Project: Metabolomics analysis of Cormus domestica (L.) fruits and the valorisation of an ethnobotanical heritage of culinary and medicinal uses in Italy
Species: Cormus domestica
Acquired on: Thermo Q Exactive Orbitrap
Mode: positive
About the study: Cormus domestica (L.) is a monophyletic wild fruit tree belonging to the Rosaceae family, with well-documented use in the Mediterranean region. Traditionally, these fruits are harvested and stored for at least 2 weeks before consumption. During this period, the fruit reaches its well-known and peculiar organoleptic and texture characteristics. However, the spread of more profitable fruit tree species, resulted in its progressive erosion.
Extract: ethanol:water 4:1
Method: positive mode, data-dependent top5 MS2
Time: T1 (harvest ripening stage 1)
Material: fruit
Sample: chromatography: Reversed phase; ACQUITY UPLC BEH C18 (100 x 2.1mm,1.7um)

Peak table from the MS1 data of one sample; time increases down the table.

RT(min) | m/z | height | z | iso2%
9.91 | 546.363 | 2.1e6 | 1 | -
9.91 | 678.442 | 2.0e6 | 1 | -
9.91 | 590.390 | 2.0e6 | 1 | -
9.91 | 634.416 | 1.9e6 | 1 | -
9.91 | 339.252 | 1.3e6 | - | -
9.91 | 165.091 | 1.0e6 | - | -
9.91 | 435.308 | 5.2e5 | - | -
9.93 | 371.326 | 4.2e6 | - | -
9.93 | 727.424 | 2.9e6 | 1 | -
9.93 | 419.232 | 2.8e6 | 2 | -
9.93 | 351.250 | 2.8e6 | - | -
9.93 | 393.309 | 2.5e6 | - | -
9.93 | 397.219 | 2.3e6 | - | -
9.93 | 771.449 | 2.0e6 | - | -
9.93 | 291.193 | 1.8e6 | - | -
9.93 | 722.468 | 1.4e6 | - | -
9.93 | 815.476 | 1.1e6 | - | -
9.93 | 766.494 | 1.1e6 | - | -
9.93 | 313.273 | 1.0e6 | - | -
9.94 | 353.266 | 3.8e6 | - | -
9.94 | 441.246 | 2.2e6 | - | -
9.94 | 335.255 | 1.7e6 | - | -
9.94 | 162.992 | 1.0e6 | - | -
9.94 | 281.209 | 5.9e5 | - | -
9.95 | 553.313 | 5.9e6 | 1 | -
9.95 | 402.357 | 3.3e6 | - | -
9.95 | 145.049 | 2.9e6 | - | -
9.95 | 516.389 | 2.7e6 | - | -
9.95 | 143.033 | 4.9e5 | - | -
9.96 | 79.075 | 3.8e6 | - | -
9.96 | 560.415 | 2.1e6 | - | -
9.96 | 93.055 | 1.4e6 | - | -
9.96 | 153.070 | 5.1e5 | - | -
9.98 | 324.253 | 5.2e6 | - | -
9.98 | 641.365 | 5.1e6 | 1 | -
9.98 | 107.049 | 5.0e6 | - | -
9.98 | 685.392 | 4.4e6 | - | -
9.98 | 74.379 | 3.5e6 | - | -
9.98 | 73.828 | 2.7e6 | - | -
9.98 | 74.377 | 2.6e6 | - | -
